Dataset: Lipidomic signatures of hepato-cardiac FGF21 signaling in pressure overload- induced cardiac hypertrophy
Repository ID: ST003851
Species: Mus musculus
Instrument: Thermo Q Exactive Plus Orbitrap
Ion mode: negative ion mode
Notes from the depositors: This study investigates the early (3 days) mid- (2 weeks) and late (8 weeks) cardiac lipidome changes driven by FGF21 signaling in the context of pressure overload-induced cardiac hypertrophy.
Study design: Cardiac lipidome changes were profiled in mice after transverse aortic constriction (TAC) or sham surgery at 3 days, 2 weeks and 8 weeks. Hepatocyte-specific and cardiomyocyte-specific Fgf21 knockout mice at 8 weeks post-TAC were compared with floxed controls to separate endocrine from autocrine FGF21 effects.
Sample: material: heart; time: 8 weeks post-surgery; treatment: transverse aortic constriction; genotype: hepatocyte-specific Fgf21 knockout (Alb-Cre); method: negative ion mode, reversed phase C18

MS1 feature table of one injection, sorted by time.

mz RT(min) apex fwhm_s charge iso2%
872.6206 10.44 5.9e4 14 - -
925.4905 10.46 2.5e5 11 - -
743.6115 10.47 2.1e5 13 1 -
876.4864 10.47 2.0e5 10 1 33
793.6004 10.47 1.2e5 11 - -
892.4814 10.47 8.3e4 7 1 -
196.8781 10.47 6.6e4 80 - -
820.6194 10.48 2.6e5 15 1 15
917.6072 10.48 2.0e5 15 - -
744.6003 10.48 1.1e5 12 - -
924.4923 10.48 7.3e4 13 - -
843.5935 10.49 2.9e5 25 1 -
839.6194 10.49 2.0e5 56 1 -
951.5602 10.49 1.3e5 13 - -
844.5485 10.49 6.7e4 13 - -
929.4854 10.49 6.1e4 8 - -
763.6045 10.50 1.6e5 20 1 -
756.5558 10.50 7.9e4 19 1 -
501.0364 10.50 6.1e4 136 - -
597.0556 10.50 5.9e4 60 - -
926.4929 10.52 1.5e5 11 - -
871.6167 10.52 1.2e5 14 - -
742.6327 10.52 1.1e5 20 1 -
802.5774 10.52 9.6e4 12 - -
794.6039 10.52 6.2e4 16 - -
177.8879 10.54 6.6e4 207 - -
212.9973 10.55 6.8e4 34 - -
289.0118 10.55 6.8e4 130 - -
815.5620 10.55 6.0e4 25 1 -
788.5612 10.56 3.9e5 13 1 15
816.6135 10.59 4.0e5 18 1 13
746.6155 10.60 8.7e4 12 - -
258.9009 10.62 1.5e5 18 - -
809.6022 10.62 1.1e5 13 - -
336.8563 10.63 2.9e5 15 - -
183.9162 10.63 1.6e5 16 - -
243.9057 10.63 1.3e5 15 - -
227.9066 10.63 1.3e5 16 - -
702.5456 10.65 1.3e5 18 1 -
245.8947 10.67 4.1e5 12 - -
230.9878 10.67 6.4e4 10 - -
240.8250 10.68 3.3e5 15 - -
243.8241 10.69 3.4e5 16 - -
199.8502 10.69 3.3e5 14 - -
201.8582 10.69 2.5e5 16 - -
248.8257 10.69 2.0e5 15 - -
334.8558 10.69 2.0e5 16 - -
245.8243 10.69 1.8e5 14 - -
330.8576 10.69 1.4e5 17 - -
217.8777 10.69 1.2e5 12 - -
216.8532 10.69 1.1e5 18 - -
335.8567 10.69 1.1e5 14 - -
332.8560 10.69 1.1e5 14 - -
794.5726 10.69 8.8e4 10 1 -
823.5830 10.69 8.2e4 34 - -
349.8173 10.69 6.3e4 14 - -
244.8229 10.70 3.4e5 15 - -
198.9035 10.70 2.4e5 10 - -
242.8233 10.70 2.0e5 15 - -
819.5752 10.70 2.0e5 10 - -
333.8567 10.70 1.6e5 15 - -
338.8581 10.70 9.9e4 17 - -
183.8551 10.70 6.3e4 17 - -
264.9908 10.70 6.3e4 77 - -
240.9112 10.70 6.2e4 17 - -
198.8636 10.71 1.1e5 19 - -
909.6445 10.71 8.4e4 11 - -
955.5227 10.71 6.0e4 13 - -
207.8778 10.72 1.0e5 19 - -
171.8842 10.72 7.7e4 11 - -
358.8485 10.72 6.7e4 22 - -
243.9530 10.72 6.2e4 27 - -
818.5719 10.74 3.7e5 11 - -
359.8462 10.74 1.0e5 20 - -
376.8364 10.74 7.7e4 11 - -
247.8922 10.74 6.0e4 13 - -
319.0025 10.77 7.3e4 97 - -
279.0064 10.80 5.9e4 75 - -
451.0393 10.82 6.3e4 36 - -
826.4707 10.84 1.1e5 12 1 -
221.1290 10.84 1.1e5 116 - -
230.9879 10.84 6.3e4 7 - -
232.9296 10.84 6.1e4 109 - -
746.6156 10.85 1.4e5 12 - -
875.4737 10.86 1.7e5 12 1 -
894.6247 10.86 1.0e5 14 1 -
519.0269 10.86 6.2e4 113 - -
219.0044 10.87 6.2e4 118 - -
726.6459 10.88 6.9e4 21 - -
251.1401 10.88 6.0e4 99 - -
368.9997 10.90 7.1e4 38 - -
463.0226 10.90 6.0e4 32 - -
756.5557 10.91 2.8e5 12 1 -
230.9881 10.91 6.3e4 9 - -
245.0040 10.92 6.1e4 8 - -
981.5382 10.93 1.8e5 26 1 -
822.5805 10.93 1.0e5 23 - -
849.5986 10.94 1.7e5 28 - -
341.8578 10.94 9.0e4 46 - -
417.0173 10.94 6.3e4 52 - -
772.5876 10.95 1.6e5 18 1 -
661.0318 10.95 6.0e4 4 - -
831.6521 10.97 3.7e5 14 - -
946.5859 10.97 1.4e5 27 1 -
980.5396 10.97 1.4e5 16 - -
850.6014 10.97 1.2e5 21 - -
900.5959 10.97 1.1e5 20 - -
264.9908 10.97 6.0e4 53 - -
746.6142 10.99 8.2e4 5 - -
253.1194 10.99 7.1e4 89 - -
857.5727 10.99 5.9e4 16 - -
235.1085 10.99 5.9e4 135 - -
780.5834 11.02 1.1e5 13 - -
212.9973 11.02 7.3e4 8 - -
342.8557 11.07 1.1e5 52 - -
746.6155 11.07 1.0e5 8 - -
176.9970 11.07 7.0e4 97 - -
235.9306 11.07 6.3e4 161 - -
358.8485 11.07 5.9e4 44 - -
230.9879 11.10 7.2e4 10 - -
389.0061 11.11 6.6e4 59 - -
627.5324 11.12 2.2e5 11 1 -
768.5558 11.12 1.2e5 12 - -
724.5201 11.12 1.1e5 11 1 -
212.9972 11.14 6.8e4 5 - -
194.9878 11.14 5.9e4 80 - -
359.8462 11.15 1.0e5 69 - -
301.0119 11.15 6.0e4 120 - -
230.9882 11.17 6.7e4 8 - -
463.0226 11.17 6.0e4 22 - -
192.8895 11.20 3.0e5 219 - -
178.8577 11.22 1.2e5 16 - -
228.9051 11.22 7.3e4 137 - -
851.5650 11.23 6.1e4 27 - -
882.6246 11.26 3.4e5 14 - -
376.8362 11.27 1.0e5 90 - -
226.9087 11.29 1.3e5 91 - -
883.6279 11.32 1.6e5 17 1 -
178.8577 11.35 1.2e5 5 - -
909.6439 11.35 7.2e4 22 - -
802.5773 11.37 2.2e5 12 1 -
244.9168 11.37 6.3e4 122 - -
183.9162 11.38 2.2e5 117 - -
157.8841 11.38 1.8e5 213 - -
197.8557 11.38 8.0e4 117 - -
908.6406 11.40 1.3e5 20 - -
176.8583 11.40 8.9e4 25 - -
207.0043 11.40 6.1e4 50 - -
218.8773 11.43 1.2e5 15 - -
212.9974 11.44 6.8e4 68 - -
227.9066 11.50 1.7e5 117 - -
210.8480 11.52 8.0e4 40 - -
790.5771 11.54 9.0e4 12 1 -
178.8577 11.55 1.4e5 4 - -
174.9550 11.59 1.2e5 206 - -
176.8583 11.60 7.8e4 11 - -
800.6271 11.62 1.7e5 9 1 -
879.5963 11.63 6.4e4 88 - -
245.0042 11.63 6.1e4 58 - -
752.5607 11.65 3.4e5 15 1 -
653.5484 11.65 2.2e5 9 1 -
806.5719 11.65 2.1e5 12 1 16
805.6455 11.66 3.3e5 13 1 -
750.5342 11.66 1.1e5 9 1 -
375.8386 11.67 6.2e4 86 - -
850.5616 11.68 2.3e5 5 1 -
178.8577 11.71 1.4e5 3 - -
337.8561 11.71 7.7e4 85 - -
330.8577 11.76 3.1e5 44 - -
884.6404 11.76 1.5e5 21 1 -
241.8253 11.76 8.9e4 57 - -
349.8172 11.76 8.9e4 92 - -
844.4813 11.78 8.2e4 10 - -
210.8479 11.78 7.7e4 9 - -
224.8798 11.79 1.6e5 205 - -
893.4856 11.80 7.4e4 13 - -
161.8929 11.81 3.9e5 160 - -
164.8943 11.82 3.8e5 184 - -
200.8505 11.83 1.6e5 115 - -
178.8577 11.83 1.4e5 8 - -
212.9102 11.83 1.2e5 129 - -
161.9124 11.83 1.2e5 115 - -
176.8584 11.83 7.8e4 21 - -
339.7883 11.83 6.0e4 85 - -
189.8880 11.84 3.2e5 210 - -
230.9878 11.84 6.1e4 13 - -
698.5506 11.86 6.0e4 16 1 -
243.9057 11.91 2.3e5 112 - -
764.5611 11.91 1.7e5 13 1 -
178.8578 11.94 1.4e5 13 - -
218.8773 11.94 1.3e5 41 - -
210.8479 11.94 7.0e4 5 - -
330.8577 11.99 2.6e5 11 - -
158.8919 12.00 4.0e5 214 - -
230.9882 12.00 6.6e4 11 - -
779.5804 12.01 7.5e4 26 - -
246.8949 12.01 6.1e4 81 - -
217.8534 12.01 6.1e4 108 - -
820.5877 12.04 1.2e5 14 1 -
158.8849 12.05 3.1e5 210 - -
